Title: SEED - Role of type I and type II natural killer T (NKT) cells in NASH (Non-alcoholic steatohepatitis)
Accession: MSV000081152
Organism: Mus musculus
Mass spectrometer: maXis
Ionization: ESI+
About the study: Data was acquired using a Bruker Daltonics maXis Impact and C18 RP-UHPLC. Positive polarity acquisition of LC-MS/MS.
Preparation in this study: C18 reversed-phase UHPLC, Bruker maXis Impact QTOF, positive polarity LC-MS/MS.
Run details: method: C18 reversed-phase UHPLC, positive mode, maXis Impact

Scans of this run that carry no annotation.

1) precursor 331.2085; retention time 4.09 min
| m/z | rel. int. |
|---|---|
| 103.0559 | 4 |
| 131.0479 | 5 |
| 160.0777 | 3 |
| 173.1291 | 3 |
| 202.0848 | 8 |
| 219.1153 | 3 |
| 227.1160 | 3 |
| 296.2571 | 3 |
| 312.2529 | 4 |
| 329.1937 | 13 |
| 331.2090 | 100 |

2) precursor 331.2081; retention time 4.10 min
| m/z | rel. int. |
|---|---|
| 95.0847 | 3 |
| 132.0821 | 4 |
| 159.0909 | 6 |
| 160.0759 | 4 |
| 179.0943 | 3 |
| 202.0868 | 9 |
| 255.1038 | 3 |
| 271.0651 | 4 |
| 290.8957 | 3 |
| 294.2414 | 3 |
| 312.2519 | 6 |
| 314.2710 | 6 |
| 327.1555 | 3 |
| 329.1927 | 17 |
| 331.2087 | 100 |

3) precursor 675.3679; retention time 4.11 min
| m/z | rel. int. |
|---|---|
| 70.0663 | 5 |
| 86.0973 | 37 |
| 120.0798 | 14 |
| 143.1142 | 6 |
| 166.0838 | 12 |
| 171.1125 | 24 |
| 181.0972 | 7 |
| 185.1635 | 5 |
| 201.1205 | 6 |
| 215.1392 | 7 |
| 243.1361 | 9 |
| 255.1338 | 7 |
| 256.2072 | 6 |
| 259.0944 | 5 |
| 263.1383 | 100 |
| 264.1417 | 12 |
| 284.1968 | 30 |
| 300.1547 | 13 |
| 301.1613 | 7 |
| 385.2411 | 15 |
| 392.1834 | 6 |
| 413.2406 | 22 |
| 414.2408 | 12 |
| 429.1939 | 6 |
| 675.3748 | 11 |

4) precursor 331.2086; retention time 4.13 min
| m/z | rel. int. |
|---|---|
| 131.0488 | 5 |
| 151.1149 | 4 |
| 159.0885 | 6 |
| 160.0735 | 7 |
| 170.0607 | 7 |
| 202.0912 | 9 |
| 329.1930 | 16 |
| 331.2081 | 100 |

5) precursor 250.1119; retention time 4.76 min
| m/z | rel. int. |
|---|---|
| 69.0717 | 4 |
| 109.0519 | 4 |
| 134.0469 | 43 |
| 140.0282 | 4 |
| 150.0018 | 4 |
| 152.0556 | 8 |
| 165.0219 | 16 |
| 167.0269 | 4 |
| 174.9813 | 4 |
| 182.0489 | 100 |
| 183.0507 | 9 |
| 184.9669 | 6 |
| 194.0465 | 6 |

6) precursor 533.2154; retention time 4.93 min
| m/z | rel. int. |
|---|---|
| 142.9384 | 100 |
| 144.9343 | 6 |
| 160.9491 | 5 |
| 355.2662 | 7 |
| 413.2637 | 12 |
| 414.2663 | 3 |
| 415.2382 | 9 |
| 417.2390 | 13 |
| 418.2385 | 6 |
| 429.2340 | 4 |
| 431.2719 | 2 |
| 433.2296 | 2 |
| 434.2593 | 2 |
| 435.2472 | 20 |
| 436.2513 | 5 |
| 465.2523 | 7 |
| 481.2560 | 2 |
| 483.2656 | 5 |
| 530.3466 | 2 |
| 531.3652 | 4 |
| 533.2151 | 26 |

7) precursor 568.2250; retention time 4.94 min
| m/z | rel. int. |
|---|---|
| 355.2640 | 6 |
| 356.2676 | 3 |
| 393.2122 | 12 |
| 394.2126 | 5 |
| 411.2194 | 48 |
| 412.2221 | 14 |
| 413.2294 | 3 |
| 429.2309 | 49 |
| 430.2373 | 12 |
| 447.2425 | 54 |
| 448.2461 | 8 |
| 465.2521 | 14 |
| 466.2519 | 6 |
| 491.1783 | 10 |
| 492.1786 | 2 |
| 509.1888 | 22 |
| 510.1894 | 8 |
| 511.1838 | 3 |
| 527.1982 | 100 |
| 528.2032 | 28 |
| 529.2016 | 10 |
| 545.1467 | 3 |
| 545.2086 | 63 |
| 546.2116 | 16 |
| 547.2122 | 4 |

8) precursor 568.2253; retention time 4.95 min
| m/z | rel. int. |
|---|---|
| 355.2621 | 7 |
| 373.2738 | 2 |
| 393.2111 | 13 |
| 394.2147 | 5 |
| 411.2198 | 42 |
| 412.2223 | 14 |
| 413.2204 | 4 |
| 413.2651 | 2 |
| 429.2303 | 47 |
| 430.2346 | 11 |
| 445.2278 | 2 |
| 447.2419 | 46 |
| 448.2454 | 16 |
| 449.2513 | 2 |
| 465.2513 | 18 |
| 466.2584 | 4 |
| 491.1750 | 11 |
| 492.1819 | 3 |
| 509.1881 | 24 |
| 510.1913 | 9 |
| 527.1978 | 100 |
| 527.3308 | 4 |
| 528.2031 | 31 |
| 529.1964 | 8 |
| 545.2085 | 60 |
| 546.2120 | 12 |
| 547.2120 | 4 |
| 548.2120 | 2 |

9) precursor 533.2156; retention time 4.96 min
| m/z | rel. int. |
|---|---|
| 142.9383 | 100 |
| 144.9349 | 4 |
| 160.9503 | 4 |
| 355.2610 | 4 |
| 362.2278 | 3 |
| 413.2665 | 10 |
| 414.2670 | 3 |
| 415.2391 | 9 |
| 417.2392 | 16 |
| 418.2419 | 4 |
| 429.2282 | 3 |
| 433.2467 | 4 |
| 435.2440 | 11 |
| 436.2501 | 5 |
| 447.2485 | 7 |
| 448.2460 | 3 |
| 465.2452 | 8 |
| 483.2613 | 19 |
| 484.2693 | 5 |
| 485.2664 | 3 |
| 511.2524 | 3 |
| 530.3554 | 6 |
| 531.3359 | 4 |
| 533.2145 | 25 |

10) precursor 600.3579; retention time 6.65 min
| m/z | rel. int. |
|---|---|
| 481.2616 | 3 |
| 559.3309 | 5 |
| 560.3381 | 4 |
| 577.2294 | 3 |
| 577.3426 | 100 |
| 578.3445 | 35 |
| 579.3455 | 8 |
| 580.3463 | 2 |
| 581.3395 | 2 |
| 595.3524 | 49 |
| 596.3560 | 13 |
| 597.3667 | 3 |

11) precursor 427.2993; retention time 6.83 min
| m/z | rel. int. |
|---|---|
| 81.0718 | 35 |
| 105.0707 | 42 |
| 106.0494 | 36 |
| 107.0860 | 53 |
| 115.0368 | 100 |
| 119.0841 | 60 |
| 133.1009 | 84 |
| 145.1029 | 65 |
| 147.1177 | 86 |
| 149.1327 | 77 |
| 159.1168 | 57 |
| 161.1338 | 75 |
| 163.1467 | 39 |
| 173.1305 | 48 |
| 175.1482 | 76 |
| 177.1651 | 37 |
| 189.1614 | 79 |
| 201.1617 | 86 |
| 409.3460 | 36 |

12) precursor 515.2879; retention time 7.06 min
| m/z | rel. int. |
|---|---|
| 130.9985 | 14 |
| 149.0114 | 27 |
| 167.0233 | 19 |
| 303.1971 | 8 |
| 321.1613 | 6 |
| 321.2102 | 92 |
| 322.2133 | 19 |
| 339.2186 | 31 |
| 340.2234 | 12 |
| 377.2362 | 100 |
| 378.2411 | 16 |
| 395.2449 | 35 |
| 396.2476 | 16 |
| 469.2874 | 9 |
